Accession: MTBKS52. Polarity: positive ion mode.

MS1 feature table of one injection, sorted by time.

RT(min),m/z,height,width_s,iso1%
11.40,505.261,1.0e2,6,-
11.42,452.250,6.6e1,6,-
11.42,596.306,3.9e1,5,-
11.45,110.021,3.7e1,7,-
11.46,527.241,1.1e2,22,-
11.46,505.254,9.9e1,4,-
11.46,528.261,3.8e1,7,-
11.46,577.229,1.7e1,2,-
11.46,540.257,1.5e1,6,-
11.47,113.020,1.6e1,3,-
11.47,467.107,1.0e1,5,-
11.48,143.967,3.5e1,11,-
11.48,543.808,1.2e1,6,-
11.48,546.366,9.7e1,10,-
11.48,112.959,8.7e0,5,-
11.49,497.318,1.1e2,6,-
11.49,546.355,1.0e2,4,-
11.49,407.196,1.9e1,4,-
11.49,461.159,9.1e0,5,-
11.50,543.297,4.4e1,4,-
11.50,186.967,3.9e1,7,-
11.50,155.005,1.7e1,4,-
11.51,261.229,1.0e2,2,-
11.51,636.185,2.7e1,4,-
11.52,601.281,4.6e1,2,-
11.52,115.970,2.8e1,3,-
11.52,259.202,1.6e1,5,-
11.52,638.212,1.4e1,4,-
11.53,110.018,4.1e1,5,-
11.53,619.253,2.9e1,6,-
11.53,117.964,1.6e1,4,-
11.53,567.237,1.0e1,4,-
11.53,533.356,3.9e1,10,-
11.53,546.760,1.1e1,5,-
11.53,545.812,8.1e0,4,-
11.55,111.523,3.4e1,11,-
11.56,261.225,9.1e1,9,-
11.56,112.964,1.2e1,6,-
11.57,101.071,1.7e1,4,-
11.57,165.986,1.6e1,4,-
11.57,137.969,1.2e1,6,-
11.58,143.958,2.4e1,6,-
11.59,128.957,3.5e1,3,-
11.59,112.020,9.4e1,3,-
11.60,141.966,6.1e1,4,-
11.60,110.020,5.2e1,16,-
11.60,182.983,3.6e1,4,-
11.60,570.255,1.5e1,4,-
11.61,111.522,3.6e1,7,-
11.61,115.970,3.1e1,3,-
11.62,529.266,8.7e1,4,-
11.62,413.217,1.2e1,4,-
11.62,178.990,8.3e0,6,-
11.65,507.273,8.4e1,6,36
11.65,130.972,3.1e1,7,-
11.65,581.275,2.7e1,7,-
11.65,100.008,1.1e1,4,-
11.66,547.357,2.9e1,3,-
11.66,282.085,8.5e0,2,-
11.67,633.193,5.1e1,7,-
11.67,154.987,3.7e1,4,-
11.69,223.988,1.5e1,4,-
11.70,143.964,3.7e1,4,-
11.70,111.981,1.4e1,4,-
11.70,405.252,1.2e1,5,-
11.71,533.351,3.6e1,4,-
11.71,113.017,2.4e1,7,-
11.71,101.071,1.6e1,5,-
11.72,282.093,1.1e1,3,-
11.73,366.370,2.2e1,6,-
11.73,112.523,1.8e1,4,-
11.75,101.079,1.3e1,5,-
11.75,110.519,4.8e0,5,-
11.76,158.966,7.8e1,4,-
11.76,141.966,6.5e1,5,-
11.76,489.271,4.8e1,10,-
11.76,145.945,2.0e1,4,-
11.76,334.264,1.9e1,5,-
11.76,557.212,6.1e0,3,-
11.77,496.344,8.8e1,5,-
11.77,154.999,2.6e1,6,-
11.77,124.959,8.1e0,4,-
11.78,336.268,8.2e1,5,-
11.78,334.246,1.9e1,4,-
11.79,333.144,7.6e0,4,-
11.80,529.260,8.6e1,6,-
11.80,142.993,1.6e1,3,-
11.81,154.974,1.7e1,5,-
11.81,527.238,5.5e1,13,-
11.81,100.507,4.0e1,8,-
11.82,141.969,8.6e1,5,-
11.82,469.242,6.5e1,5,-
11.82,112.969,1.1e1,5,-
11.82,559.240,8.1e0,5,-
11.83,115.967,2.9e1,14,-
11.84,579.294,9.4e1,5,-
11.84,1102.539,1.4e1,6,-
11.84,114.012,9.6e0,4,-
11.85,586.459,1.0e1,3,-
11.86,522.294,9.3e1,6,-
11.86,113.966,7.0e1,21,-
11.86,117.960,1.6e1,4,-
11.86,172.981,1.4e1,4,-
11.86,140.998,3.2e1,5,-
11.86,563.197,2.3e1,2,-
11.87,165.982,1.6e1,5,-
11.88,158.964,7.0e1,5,-
11.88,111.522,4.2e1,13,-
11.88,598.315,2.5e1,6,-
11.88,473.151,1.3e1,2,-
11.88,126.965,1.1e1,5,-
11.89,139.992,6.2e1,22,-
11.89,223.997,2.3e1,6,-
11.89,102.032,1.1e1,4,-
11.89,101.013,7.1e0,3,-
11.90,511.383,2.3e1,3,-
11.90,144.985,1.7e1,4,-
11.90,114.080,1.3e1,7,-
11.90,596.320,9.1e0,6,-
11.91,597.308,6.5e1,11,-
11.92,137.968,1.5e1,11,-
11.92,143.007,9.3e0,3,-
11.94,617.461,9.1e0,5,-
11.94,355.181,7.1e0,5,-
11.95,579.295,7.7e1,4,-
11.95,141.001,3.2e1,8,-
11.96,113.968,5.3e1,10,-
11.96,112.520,2.4e1,3,-
11.96,633.204,1.8e1,4,-
11.97,366.333,7.0e1,5,-
11.97,511.366,1.1e1,6,-
11.98,522.285,8.2e1,5,-
11.98,459.334,4.6e1,4,-
11.98,128.951,3.1e1,8,-
11.98,651.250,2.0e1,4,-
11.98,130.971,1.9e1,5,-
11.99,291.259,7.3e1,13,-
12.00,486.137,1.2e1,7,-
12.00,504.257,9.1e0,4,-
12.01,528.418,6.8e1,10,-
12.01,143.964,4.3e1,22,-
12.02,597.317,6.1e1,8,-
12.02,292.271,1.2e1,4,-
12.03,484.385,1.1e2,5,-
12.03,111.520,3.3e1,6,-
12.03,580.286,2.2e1,4,-
12.03,169.977,9.1e0,3,-
12.04,410.352,7.3e1,12,-
12.04,533.380,4.4e1,5,-
12.04,223.996,3.1e1,3,-
12.05,354.317,6.1e0,5,-
12.06,424.350,3.4e1,4,-
12.06,128.955,3.3e1,5,-
12.07,459.340,5.7e1,11,-
12.07,441.374,3.9e1,4,-
12.07,437.327,2.8e1,3,-
12.07,138.987,1.0e1,3,-
12.08,396.344,1.1e2,6,-
12.08,489.330,1.0e2,5,-
12.08,518.323,5.5e1,6,-
12.08,115.965,3.2e1,13,-
12.08,573.457,1.5e1,5,-
12.08,339.292,1.4e1,5,-
12.08,534.425,1.3e1,6,-
12.08,169.985,1.1e1,3,-
12.08,578.395,7.1e0,4,-
12.09,241.891,2.7e1,6,-
12.10,415.300,1.0e2,5,-
12.10,291.253,5.8e1,3,-
12.10,112.516,2.6e1,11,-
12.10,151.987,6.1e0,6,-
12.11,471.235,2.4e1,5,-
12.11,305.269,2.0e1,6,-
12.11,577.373,1.4e1,6,-
12.11,101.071,1.3e1,3,-
12.11,107.072,9.1e0,5,-
12.11,317.237,8.7e0,4,-
12.12,402.295,7.5e1,9,-
12.12,305.279,2.8e1,7,-
12.12,295.222,1.8e1,4,-
12.13,336.284,8.8e1,5,-
12.13,379.313,1.1e2,5,-
12.13,223.992,2.6e1,5,-
12.13,100.014,1.4e1,5,-
12.13,153.959,1.0e1,5,-
12.13,318.217,6.1e0,5,-
12.14,371.282,1.1e2,12,-
12.14,350.313,1.6e1,5,-
12.14,240.107,1.3e1,10,-
12.14,450.301,1.2e1,5,-
12.14,471.138,1.0e1,4,-
12.15,141.967,8.2e1,5,-
12.15,141.005,2.2e1,5,-
12.16,523.359,9.0e1,5,-
12.16,144.994,1.3e1,6,-
12.17,410.349,6.9e1,4,-
12.17,352.309,3.4e1,8,-
12.17,117.964,1.5e1,8,-
12.17,560.170,1.0e1,3,-
12.17,114.970,8.7e0,5,-
